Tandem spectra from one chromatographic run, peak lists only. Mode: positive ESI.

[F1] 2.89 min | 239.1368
(134.0575,999)
(106.0643,221)
(135.0625,203)
(152.0693,140)
(140.0690,121)
(124.0712,119)
(151.0870,91)
(130.9829,75)
(96.0750,68)
(82.0646,66)
(133.0686,65)
(99.0931,60)
(154.0556,60)
(179.0975,59)
(132.0745,56)
(121.1002,55)
(94.0494,53)
(131.0755,52)

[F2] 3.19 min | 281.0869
(124.0865,999)
(108.0430,705)
(204.0419,327)
(92.0475,274)
(120.0795,219)
(213.1105,190)
(95.0599,128)
(156.0103,114)
(186.0364,110)
(125.0896,105)
(109.0480,91)
(123.0807,85)
(103.0541,76)
(80.0489,71)
(110.0529,67)
(122.0765,66)
(125.0697,61)
(107.0619,56)

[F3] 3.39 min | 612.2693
(204.0863,999)
(126.0546,514)
(267.1331,316)
(353.1562,117)
(610.2549,107)
(610.3188,89)
(166.0836,78)
(530.2408,77)
(415.2226,76)
(610.2211,75)
(612.2771,70)
(471.1038,66)
(120.0771,65)
(201.1239,65)
(145.0649,61)
(148.0782,56)
(484.2000,55)
(344.1650,53)

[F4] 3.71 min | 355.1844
(196.0969,999)
(136.0744,260)
(198.0748,155)
(138.0533,154)
(180.0663,124)
(100.0770,107)
(137.0827,85)
(187.1159,73)
(234.1354,72)
(195.1481,69)
(91.0517,68)
(147.1182,68)
(98.0611,65)
(98.1001,65)
(187.0257,64)
(285.1224,63)
(138.0882,62)
(146.1202,62)

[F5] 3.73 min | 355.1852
(196.0963,999)
(180.0655,298)
(136.0740,286)
(138.0550,231)
(198.0768,177)
(197.1003,115)
(152.0709,110)
(126.0902,109)
(137.0849,86)
(96.0462,82)
(98.0248,79)
(137.0253,77)
(120.0841,73)
(145.1074,71)
(185.1032,71)
(252.1462,68)
(115.0887,62)
(151.0218,57)

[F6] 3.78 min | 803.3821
(187.1055,999)
(188.1054,189)
(204.0845,175)
(341.1902,67)
(203.0690,51)
(512.2480,49)
(593.1599,48)
(399.2240,48)
(801.4138,46)
(225.1470,46)
(305.0854,46)
(357.1369,44)
(217.1247,44)
(488.2529,44)
(623.1891,44)
(103.1254,43)
(126.0518,43)
(300.1737,43)

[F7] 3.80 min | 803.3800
(187.1074,999)
(204.0850,117)
(188.1055,100)
(473.2473,69)
(563.7804,62)
(801.3528,57)
(137.0653,56)
(231.1450,53)
(126.0587,52)
(468.2224,51)
(347.1639,45)
(623.2921,45)
(749.8806,45)
(694.7831,42)
(666.0559,42)
(229.1496,41)
(488.2226,41)
(649.0925,41)

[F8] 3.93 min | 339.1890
(164.0690,999)
(136.0735,922)
(182.0798,129)
(165.0732,99)
(124.0744,94)
(127.0600,77)
(137.0679,71)
(176.0391,69)
(287.1261,63)
(171.1164,62)
(96.0806,61)
(122.0597,59)
(100.9663,49)
(282.0261,49)
(305.1414,49)
(180.1116,47)
(212.9986,46)
(331.2245,46)

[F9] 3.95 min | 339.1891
(136.0757,999)
(164.0704,769)
(137.0769,130)
(180.0511,78)
(169.0604,54)
(182.0806,54)
(120.0544,53)
(170.0999,50)
(140.0718,46)
(144.0671,46)
(138.0971,46)
(133.0644,44)
(201.0757,44)
(153.0704,42)
(119.0861,41)
(152.0555,41)
(212.0807,41)
(105.0671,40)

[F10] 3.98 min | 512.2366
(294.1550,999)
(295.1597,343)
(212.1017,323)
(184.1070,173)
(170.0947,166)
(136.0747,100)
(400.2456,77)
(84.0791,74)
(231.1105,74)
(188.0677,71)
(173.0779,68)
(210.1470,64)
(128.1100,62)
(122.1043,61)
(357.2057,60)
(483.1884,60)
(210.0595,60)
(368.1387,59)

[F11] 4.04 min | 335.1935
(210.1091,999)
(136.0753,555)
(195.0850,174)
(211.1137,157)
(139.0726,108)
(194.0770,87)
(152.0692,82)
(111.0425,80)
(143.0461,71)
(162.0950,71)
(200.0873,70)
(111.0774,67)
(164.1002,65)
(106.0389,63)
(120.0806,63)
(150.0920,63)
(110.0701,60)
(180.0948,60)

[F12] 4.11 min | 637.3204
(344.1686,999)
(343.1609,523)
(469.2591,318)
(637.3186,302)
(345.1641,148)
(512.2436,125)
(513.2410,112)
(219.1498,96)
(185.1235,91)
(468.2503,90)
(341.1016,80)
(229.1550,79)
(120.0883,76)
(247.0742,75)
(302.1514,75)
(396.2171,72)
(332.1559,71)
(196.0720,66)

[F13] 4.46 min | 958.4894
(457.2625,999)
(389.1401,221)
(458.2567,220)
(617.3234,137)
(958.4954,121)
(502.2177,108)
(340.1849,105)
(639.3071,89)
(228.1044,87)
(227.0881,79)
(199.1103,75)
(634.2352,69)
(341.1912,68)
(595.3439,66)
(244.1353,63)
(842.3936,63)
(570.3517,59)
(508.2504,56)

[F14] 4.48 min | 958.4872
(457.2644,999)
(458.2672,247)
(502.2258,111)
(389.1578,101)
(617.3469,96)
(180.0998,88)
(439.2571,76)
(521.3033,73)
(958.4933,73)
(311.1628,70)
(474.2345,66)
(571.3748,66)
(430.3276,65)
(842.3925,61)
(246.1199,59)
(954.3482,59)
(231.7704,58)
(570.3680,58)

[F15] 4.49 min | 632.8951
(430.3269,999)
(431.3334,236)
(311.1507,139)
(432.3343,130)
(231.1649,97)
(449.3390,95)
(303.1678,56)
(339.1139,55)
(448.3560,53)
(508.2216,53)
(441.2991,50)
(271.0615,45)
(283.0981,45)
(211.1360,42)
(359.2256,42)
(212.0935,41)
(343.2067,41)
(341.1913,40)

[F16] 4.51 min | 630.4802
(430.3280,999)
(431.3264,388)
(311.1518,140)
(303.1673,134)
(432.3310,86)
(129.1021,76)
(229.1498,55)
(352.1434,54)
(545.2495,51)
(337.1715,51)
(229.1111,50)
(450.1364,50)
(120.0834,49)
(220.0887,49)
(307.1090,49)
(329.0569,49)
(507.2512,49)
(187.0860,49)

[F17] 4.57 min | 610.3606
(610.3624,999)
(317.1441,470)
(168.1041,298)
(180.0983,221)
(303.1693,202)
(301.1593,147)
(315.1393,95)
(275.1768,75)
(468.2464,70)
(486.2859,67)
(359.1725,66)
(230.1535,65)
(179.0675,59)
(318.1446,57)
(127.0945,54)
(484.2501,54)
(412.2407,53)
(317.0994,50)

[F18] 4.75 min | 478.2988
(380.3336,999)
(381.3337,329)
(398.3370,278)
(382.3469,119)
(381.1068,113)
(345.1830,108)
(179.1041,101)
(245.1163,90)
(399.3507,89)
(344.1707,82)
(151.0774,80)
(103.0537,78)
(458.3635,77)
(171.1061,65)
(185.0814,65)
(218.0786,64)
(94.0729,63)
(169.0839,61)

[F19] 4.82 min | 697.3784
(208.1298,999)
(333.2115,831)
(280.1127,752)
(218.1147,554)
(303.1672,429)
(596.3618,146)
(315.1991,131)
(595.3522,126)
(209.1332,122)
(334.2155,117)
(126.0949,104)
(470.2614,100)
(293.1884,98)
(281.1256,93)
(343.1933,91)
(335.2139,84)
(219.1216,81)
(144.0827,80)

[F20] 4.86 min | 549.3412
(300.1794,999)
(299.1713,406)
(301.1853,336)
(424.2538,333)
(425.2593,168)
(426.2694,158)
(547.3655,77)
(302.1876,44)
(126.0896,40)
(277.1484,36)
(122.0984,35)
(427.2687,33)
(177.0432,32)
(165.0819,31)

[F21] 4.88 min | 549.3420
(300.1808,999)
(299.1719,440)
(301.1836,249)
(549.3488,201)
(425.2622,158)
(424.2516,127)
(426.2623,64)

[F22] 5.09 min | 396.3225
(396.3239,999)
(334.2766,90)
(209.0758,82)
(133.0628,76)
(206.1185,72)
(153.0936,71)
(188.1540,69)
(95.0872,67)
(207.0941,67)
(149.1002,64)
(157.0974,64)
(166.1617,62)
(192.1444,55)
(151.1061,54)
(171.1196,53)
(164.1422,53)
(167.0311,53)
(98.0968,51)

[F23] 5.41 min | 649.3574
(524.2769,999)
(399.1907,486)
(525.2805,322)
(381.1831,274)
(234.1082,271)
(506.2639,255)
(382.1869,167)
(232.0968,161)
(398.1808,102)
(526.2831,95)
(198.0833,93)
(507.2777,83)
(353.1770,81)
(400.1936,80)
(472.1943,77)
(552.3690,74)
(197.0847,72)
(379.2252,72)

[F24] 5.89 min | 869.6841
(357.2752,999)
(459.3828,413)
(441.3681,339)
(423.3620,278)
(375.2854,250)
(358.2797,242)
(442.3674,121)
(207.1738,111)
(376.2832,98)
(201.1642,90)
(189.1614,80)
(237.1848,64)
(460.3666,62)
(221.1910,59)
(208.1778,56)
(424.3654,53)
(187.1476,51)
(339.2617,48)

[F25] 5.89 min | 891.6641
(499.3727,999)
(415.2809,509)
(500.3754,260)
(413.2691,201)
(414.2651,148)
(416.2872,111)
(123.0440,108)
(498.2669,99)
(107.9690,91)
(502.3760,87)
(417.1711,77)
(501.3977,76)
(673.1892,76)
(193.1165,66)
(430.2531,66)
(459.3439,63)
(173.1243,62)
(371.3721,59)

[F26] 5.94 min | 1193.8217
(413.2656,999)
(803.5424,556)
(804.5484,317)
(414.2654,228)
(805.5674,67)
(431.2807,63)
(806.5635,40)
(415.2689,32)

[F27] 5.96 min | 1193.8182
(413.2615,999)
(803.5407,581)
(804.5481,299)
(414.2684,240)
(805.5577,102)
(205.1062,78)
(803.4543,68)
(414.3173,64)
(643.2697,60)
(417.2953,59)
(454.2962,58)
(1137.5435,54)
(237.1610,50)
(441.2339,50)

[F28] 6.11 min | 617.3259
(240.1724,999)
(158.1060,149)
(181.0841,108)
(129.0693,96)
(241.1768,91)
(145.0990,89)
(123.0427,79)
(155.0839,77)
(211.1348,77)
(541.2785,72)
(197.0793,63)
(173.1011,59)
(183.0623,59)
(300.1899,58)
(382.1882,58)
(133.0993,57)
(229.1003,55)
(547.3157,54)

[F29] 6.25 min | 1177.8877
(785.5883,999)
(357.2757,941)
(786.5905,527)
(375.2863,475)
(358.2792,257)
(787.5942,139)
(376.2897,121)
(767.5789,105)
(393.2994,63)
(768.5813,53)
(359.2817,37)
(339.2670,32)

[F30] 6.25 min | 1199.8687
(415.2788,999)
(807.5717,931)
(808.5762,498)
(416.2823,270)
(433.2894,173)
(809.5788,122)
(434.2934,48)
(417.2851,35)

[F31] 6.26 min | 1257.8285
(473.2361,999)
(475.2335,436)
(474.2400,275)
(865.5284,253)
(866.5334,93)
(808.5941,88)
(867.5205,73)
(476.2361,69)
(868.5493,50)
(807.5718,47)
(415.2796,45)
(829.5409,41)
(809.5919,38)

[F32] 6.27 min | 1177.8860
(785.5880,999)
(357.2756,839)
(786.5909,523)
(375.2865,404)
(358.2791,200)
(787.5944,133)
(376.2897,115)
(767.5775,97)
(768.5823,56)
(393.2976,52)

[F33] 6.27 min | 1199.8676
(415.2784,999)
(807.5712,814)
(808.5750,423)
(416.2815,258)
(433.2870,139)
(809.5775,112)
(434.2898,36)
(417.2836,33)

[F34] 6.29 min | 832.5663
(440.2779,999)
(299.2553,629)
(422.2676,234)
(441.2802,205)
(300.2632,183)
(357.2835,168)
(441.2027,94)
(401.3356,85)
(365.3141,85)
(442.2828,82)
(423.2734,81)
(358.2791,80)
(383.3181,70)
(229.0461,64)
(379.2195,61)
(366.3325,61)
(443.2251,61)
(93.0663,55)

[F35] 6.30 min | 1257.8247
(473.2359,999)
(475.2356,239)
(474.2367,227)
(865.5202,169)
(866.5303,100)
(867.5359,70)
(476.2399,68)
(868.5427,42)
(829.5534,39)

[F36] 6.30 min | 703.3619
(266.1864,999)
(326.2049,321)
(267.1917,251)
(238.1544,124)
(327.2147,124)
(311.1142,109)
(284.1971,80)
(311.1561,80)
(313.1208,79)
(143.0878,74)
(195.0968,70)
(181.1075,69)
(309.1312,66)
(446.2486,65)
(344.2054,60)
(183.1158,59)
(131.0935,57)
(309.1670,57)

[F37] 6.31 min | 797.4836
(369.1660,999)
(387.1791,259)
(408.3083,235)
(405.1827,172)
(370.1693,154)
(357.2779,134)
(373.2681,132)
(355.2624,99)
(371.1712,86)
(358.2817,52)
(425.2204,47)
(417.2312,47)
(356.2568,43)
(409.3109,41)
(297.1871,40)
(255.1299,37)
(374.2679,34)
(97.0664,33)

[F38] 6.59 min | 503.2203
(382.1825,999)
(383.1820,244)
(364.1683,162)
(368.1625,141)
(107.0877,101)
(270.0597,91)
(293.1790,88)
(384.1880,84)
(184.0732,77)
(365.1735,77)
(324.1589,76)
(262.0962,74)
(311.0997,72)
(350.1419,71)
(179.0939,63)
(339.1263,62)
(308.1075,53)
(311.1927,53)

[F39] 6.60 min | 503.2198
(382.1794,999)
(383.1845,325)
(364.1737,180)
(485.2116,142)
(311.0979,85)
(384.1774,66)
(365.1735,65)
(367.1613,60)
(184.0692,59)
(308.1087,57)
(486.2185,53)
(293.0859,52)
(313.2745,50)
(411.1823,50)
(95.0866,49)
(262.0886,49)
(349.1446,48)
(227.1720,47)

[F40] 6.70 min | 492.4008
(184.0713,999)
(86.1009,161)
(165.0903,156)
(159.1119,134)
(114.0926,95)
(211.1494,90)
(147.1168,89)
(275.1364,82)
(139.0055,75)
(255.1669,74)
(96.0876,72)
(135.1279,70)
(95.0852,67)
(181.0800,67)
(100.0846,66)
(119.0815,65)
(140.0142,64)
(162.1332,62)

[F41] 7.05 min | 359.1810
(105.0336,999)
(163.0731,434)
(341.1762,167)
(106.0348,130)
(164.0774,111)
(133.1065,100)
(161.1000,97)
(283.1301,79)
(149.0961,75)
(97.0997,74)
(219.0973,74)
(230.0901,65)
(211.0689,63)
(209.0771,60)
(257.1132,60)
(163.0331,57)
(123.0876,52)
(107.0842,50)

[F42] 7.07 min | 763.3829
(421.2313,999)
(422.2342,208)
(365.1343,196)
(137.0569,129)
(423.2325,96)
(424.2305,85)
(196.0678,69)
(251.1687,61)
(181.0809,59)
(459.1206,56)
(211.0931,55)
(179.1041,55)
(589.2762,54)
(84.0818,53)
(321.1393,53)
(190.9367,52)
(218.1108,52)
(326.2979,52)

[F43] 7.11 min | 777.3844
(389.1906,999)
(371.1774,979)
(390.1976,221)
(353.1721,219)
(372.1872,180)
(354.1897,69)
(391.1892,62)
(327.1944,42)
(345.1948,34)
(355.1786,32)
(373.1765,32)

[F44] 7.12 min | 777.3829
(389.1941,999)
(371.1838,907)
(353.1722,265)
(390.1979,233)
(372.1867,175)
(354.1770,57)
(327.1901,40)
(373.1911,32)

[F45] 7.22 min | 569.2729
(569.2709,999)
(189.1255,96)
(283.1161,83)
(297.1229,78)
(537.2382,72)
(135.0779,68)
(132.0918,66)
(249.1104,66)
(229.0514,65)
(238.1806,62)
(317.2294,61)
(539.2365,58)
(511.2251,57)
(123.0809,54)
(481.3394,52)
(196.1034,51)
(281.0933,50)
(203.1381,49)

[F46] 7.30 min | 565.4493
(359.2913,999)
(360.2933,273)
(341.2797,154)
(195.1382,134)
(149.1324,115)
(323.2658,111)
(249.1822,107)
(324.2726,90)
(223.1676,75)
(181.1220,69)
(231.2065,67)
(263.1992,64)
(177.1609,63)
(163.1470,61)
(191.1757,52)
(209.1530,48)
(151.1112,47)
(151.1490,47)

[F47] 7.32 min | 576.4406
(359.2896,999)
(399.2833,812)
(301.1324,542)
(163.1451,371)
(341.2837,363)
(191.1812,320)
(400.2914,274)
(149.1307,197)
(323.2736,197)
(195.1360,176)
(249.1805,139)
(289.2147,129)
(263.1987,127)
(169.1209,109)
(137.1343,107)
(360.2932,102)
(149.0209,95)
(189.1675,94)

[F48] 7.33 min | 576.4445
(301.1384,999)
(359.2954,564)
(399.2856,474)
(360.2918,241)
(381.2745,194)
(249.1835,135)
(163.1507,132)
(195.1344,126)
(205.0840,126)
(183.0625,118)
(341.2810,114)
(323.2664,97)
(271.1120,92)
(167.1082,78)
(400.1878,78)
(149.0247,77)
(126.0638,76)
(295.1870,73)

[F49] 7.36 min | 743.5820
(349.2726,999)
(367.2845,545)
(350.2725,214)
(368.2869,118)
(321.2783,87)
(331.2631,76)
(401.2285,66)
(209.0712,64)
(309.1277,53)
(351.2657,48)
(181.0847,45)
(333.1659,45)
(363.1944,45)
(378.2695,45)
(345.1786,44)
(225.1149,42)
(695.4320,42)
(99.0420,41)

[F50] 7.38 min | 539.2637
(539.2578,999)
(480.2488,44)
(141.0877,40)
(149.0960,32)
(219.1372,28)
(133.0995,26)
(102.0555,25)
(254.0851,25)
(153.0797,20)
(221.1108,20)
(283.1116,20)
(466.2087,19)
(257.2232,19)
(465.2198,19)
(179.0621,18)
(293.2032,18)
(235.1250,17)
(223.1597,16)

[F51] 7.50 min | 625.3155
(323.2522,999)
(324.2592,154)
(191.1039,132)
(251.1262,97)
(325.2607,47)
(351.1771,38)
(323.1506,37)
(325.1484,37)
(269.1319,36)
(311.1462,31)

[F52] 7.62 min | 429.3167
(429.3173,999)
(165.0923,126)
(222.1230,86)
(137.0930,76)
(179.1439,63)
(206.1430,61)
(123.0452,55)
(294.1095,53)
(414.2295,53)
(221.1494,52)
(356.1246,52)
(179.1026,48)
(97.0653,47)
(341.1597,47)
(122.0631,47)
(181.0803,47)
(163.0754,45)
(384.1614,45)

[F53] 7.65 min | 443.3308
(165.0879,999)
(181.1204,286)
(443.3331,163)
(201.1655,77)
(107.0836,73)
(151.0734,71)
(147.1122,70)
(182.1186,67)
(325.2391,61)
(133.1070,60)
(95.0872,58)
(149.1279,56)
(123.0754,55)
(123.0387,54)
(239.0871,52)
(191.1769,49)
(121.0981,48)
(173.0804,48)

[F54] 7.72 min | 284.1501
(254.1417,999)
(224.1330,265)
(245.1387,182)
(217.1258,161)
(95.0834,159)
(210.1121,158)
(233.1354,158)
(221.1068,125)
(231.1145,121)
(225.1360,99)
(121.0990,94)
(245.1095,82)
(240.1214,80)
(201.0986,65)
(99.0410,61)
(96.0898,59)
(211.1160,58)
(116.9809,57)

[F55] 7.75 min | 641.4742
(343.2217,999)
(344.2238,227)
(341.1594,140)
(579.3117,136)
(639.3366,123)
(321.2409,98)
(209.0747,84)
(343.1754,76)
(123.0385,75)
(340.1891,54)
(399.2533,54)
(205.1198,51)
(119.0794,50)
(253.1107,50)
(181.0767,49)
(237.0975,49)
(255.1320,49)
(305.1663,48)

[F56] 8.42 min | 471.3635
(165.0867,999)
(181.1185,774)
(325.2335,236)
(166.0915,119)
(209.0826,89)
(181.0816,83)
(469.3081,65)
(239.1638,60)
(182.1184,57)
(123.0398,53)
(111.0620,51)
(266.1470,42)
(193.1582,41)
(165.0442,40)
(424.3714,40)
(326.2318,39)
(177.0858,37)
(255.1542,37)

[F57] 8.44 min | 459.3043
(459.3067,999)
(457.3524,388)
(267.1130,91)
(162.0193,88)
(123.0813,73)
(181.0854,69)
(299.1074,68)
(109.1029,65)
(255.1179,65)
(263.1289,64)
(403.3172,58)
(121.0618,54)
(337.1238,53)
(327.1403,52)
(179.1148,51)
(183.0622,49)
(165.0868,48)
(187.9891,48)

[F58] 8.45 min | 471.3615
(165.0882,999)
(181.1173,517)
(326.2314,125)
(325.2315,93)
(139.0758,92)
(182.1207,89)
(179.1001,89)
(163.1141,74)
(167.1015,66)
(99.0422,61)
(166.0956,55)
(223.0965,46)
(136.0651,45)
(83.0443,43)
(137.1001,42)
(264.1228,42)
(193.0863,40)
(237.1120,39)

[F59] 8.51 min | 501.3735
(165.0870,999)
(181.1190,496)
(499.3079,259)
(253.1745,84)
(255.1163,64)
(375.1800,64)
(235.1285,62)
(137.0930,61)
(325.2295,56)
(237.1071,53)
(197.0697,51)
(157.1221,47)
(86.0975,44)
(171.0966,43)
(233.1220,43)
(147.0483,42)
(327.1262,41)
(223.1505,40)

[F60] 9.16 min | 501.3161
(501.3217,999)
(123.0433,112)
(137.0585,92)
(165.0861,70)
(181.0770,66)
(253.1438,63)
(445.3619,59)
(320.1642,56)
(175.1613,52)
(289.2266,51)
(371.7645,51)
(110.1024,49)
(131.0674,49)
(499.3714,49)
(165.1526,48)
(132.1019,47)
(239.1243,47)
(205.1191,47)

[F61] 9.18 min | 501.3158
(501.3154,999)
(177.0898,124)
(197.0760,99)
(123.0417,98)
(137.0562,94)
(179.0998,86)
(164.0820,84)
(445.3826,79)
(99.0426,59)
(165.0595,56)
(208.0983,53)
(163.1095,51)
(279.1191,50)
(133.1005,49)
(388.2205,49)
(255.1112,48)
(277.1759,47)
(329.1465,45)

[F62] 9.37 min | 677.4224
(677.4254,999)
(247.1320,168)
(293.1429,159)
(180.1065,137)
(617.3995,135)
(311.1480,125)
(179.1048,122)
(393.2281,106)
(445.2517,105)
(195.0942,100)
(295.1543,95)
(255.1207,94)
(219.1379,92)
(329.1507,90)
(197.0748,81)
(359.1593,80)
(365.1943,79)
(181.0843,78)

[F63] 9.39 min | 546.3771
(546.3734,999)
(434.2479,268)
(432.2337,215)
(544.3593,203)
(183.0629,173)
(185.0773,158)
(489.3221,122)
(225.0798,116)
(137.0582,99)
(277.1697,82)
(263.1279,81)
(437.2150,71)
(301.0699,70)
(128.0715,69)
(237.0802,68)
(433.2311,66)
(543.3972,66)
(347.2321,65)

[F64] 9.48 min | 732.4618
(732.4640,999)
(306.1661,388)
(730.4462,330)
(672.4398,209)
(123.0406,208)
(184.0774,130)
(193.0863,127)
(255.1212,123)
(671.4532,113)
(673.4385,110)
(560.3154,108)
(269.1273,107)
(137.0548,106)
(334.1989,103)
(288.1605,100)
(365.1878,94)
(674.4442,91)
(307.1496,89)

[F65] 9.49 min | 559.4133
(177.0868,999)
(193.1178,444)
(178.0885,170)
(197.0755,144)
(123.0429,88)
(337.2268,74)
(309.2033,73)
(413.2826,60)
(281.1747,49)
(473.4266,49)
(441.3105,48)
(194.1227,47)
(209.0853,47)
(237.1442,46)
(313.1642,44)
(255.1073,40)
(209.1442,39)
(295.1086,38)

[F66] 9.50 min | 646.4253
(646.4258,999)
(280.1497,350)
(234.1457,350)
(586.4075,337)
(534.3005,180)
(320.1477,147)
(644.4175,137)
(262.1369,135)
(207.1360,129)
(474.2840,107)
(362.1588,97)
(197.0777,86)
(587.4030,77)
(475.2866,76)
(535.3071,75)
(584.3879,66)
(391.2057,60)
(193.0847,58)

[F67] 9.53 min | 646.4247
(646.4195,999)
(234.1454,250)
(644.4058,194)
(280.1509,183)
(586.4009,159)
(534.3004,107)
(262.1387,89)
(474.2748,68)
(643.4920,49)
(237.1000,43)
(391.2003,41)
(179.1041,37)
(587.4123,37)
(123.0411,36)
(343.1743,35)
(251.1610,32)
(223.0896,31)
(584.3771,30)

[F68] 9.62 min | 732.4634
(732.4562,999)
(672.4395,152)
(209.0811,126)
(477.3023,107)
(306.1680,101)
(184.0703,99)
(279.1256,88)
(307.1701,82)
(195.0942,81)
(202.1249,75)
(730.4699,75)
(552.4907,72)
(242.1504,69)
(255.1172,67)
(213.1090,67)
(425.2054,65)
(383.1963,64)
(367.2002,58)

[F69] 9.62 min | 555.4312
(254.1354,999)
(190.1201,632)
(236.1264,411)
(252.1223,313)
(208.1293,246)
(386.2349,213)
(234.1134,192)
(163.1112,172)
(498.3437,136)
(162.1314,126)
(218.1207,104)
(179.0712,100)
(181.0816,98)
(237.1299,92)
(255.1367,88)
(197.0765,82)
(195.0963,79)
(303.1506,70)

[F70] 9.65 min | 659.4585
(659.4525,999)
(599.4469,232)
(181.0790,190)
(195.0969,179)
(269.1394,178)
(465.3276,165)
(547.3356,163)
(237.1081,147)
(417.2645,147)
(353.2072,142)
(334.1318,125)
(153.0877,121)
(657.5136,118)
(109.0993,98)
(600.4736,97)
(267.1200,90)
(333.1467,90)
(463.2667,88)

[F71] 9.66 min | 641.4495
(477.3206,999)
(641.4589,343)
(335.1992,275)
(317.1878,166)
(478.3232,160)
(209.0785,147)
(410.2954,135)
(211.1012,132)
(205.1664,119)
(253.1395,119)
(417.2910,117)
(278.1349,114)
(280.1537,112)
(365.2026,111)
(353.2027,105)
(296.1492,100)
(193.0800,98)
(251.1290,95)

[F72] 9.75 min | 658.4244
(658.4207,999)
(292.1482,706)
(598.3973,353)
(274.1420,317)
(486.2763,216)
(123.0405,206)
(310.1568,204)
(269.1488,203)
(546.3008,197)
(599.4453,186)
(577.4545,183)
(267.1220,183)
(193.0856,169)
(256.1278,155)
(189.0898,139)
(209.0810,132)
(352.1770,129)
(548.3325,126)

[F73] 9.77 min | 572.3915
(572.3874,999)
(266.1388,650)
(202.1218,498)
(512.3657,370)
(460.2688,322)
(400.2409,288)
(248.1259,215)
(220.1308,204)
(288.1162,132)
(181.0863,122)
(137.0560,106)
(348.1359,103)
(197.0758,101)
(175.1100,99)
(195.0962,97)
(513.3717,94)
(230.1125,92)
(307.1455,89)

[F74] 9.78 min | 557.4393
(557.4373,999)
(197.0740,139)
(238.1101,138)
(86.0934,132)
(209.1127,128)
(309.1697,126)
(181.0838,125)
(99.0800,113)
(223.1013,112)
(239.0442,111)
(137.0574,106)
(125.0199,102)
(123.0399,101)
(209.0742,96)
(386.2160,96)
(113.0625,95)
(249.0734,91)
(193.0798,90)

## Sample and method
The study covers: Homo sapiens, Bacteria
Mass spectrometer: Orbitrap Fusion
Study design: Fecal samples from patients with ulcerative colitis of varying endoscopic severity were profiled by metabolomics and TMT metaproteomics. The design compares severity groups (UC 1 to 5) based on clinical endoscopic scores.
Preparation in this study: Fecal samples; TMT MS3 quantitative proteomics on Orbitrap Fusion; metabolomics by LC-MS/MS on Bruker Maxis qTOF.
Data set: UC Severity Multiomics MSV000082094
Keywords: Ulcerative Colitis, Metaproteomics, Quantitative Proteomics
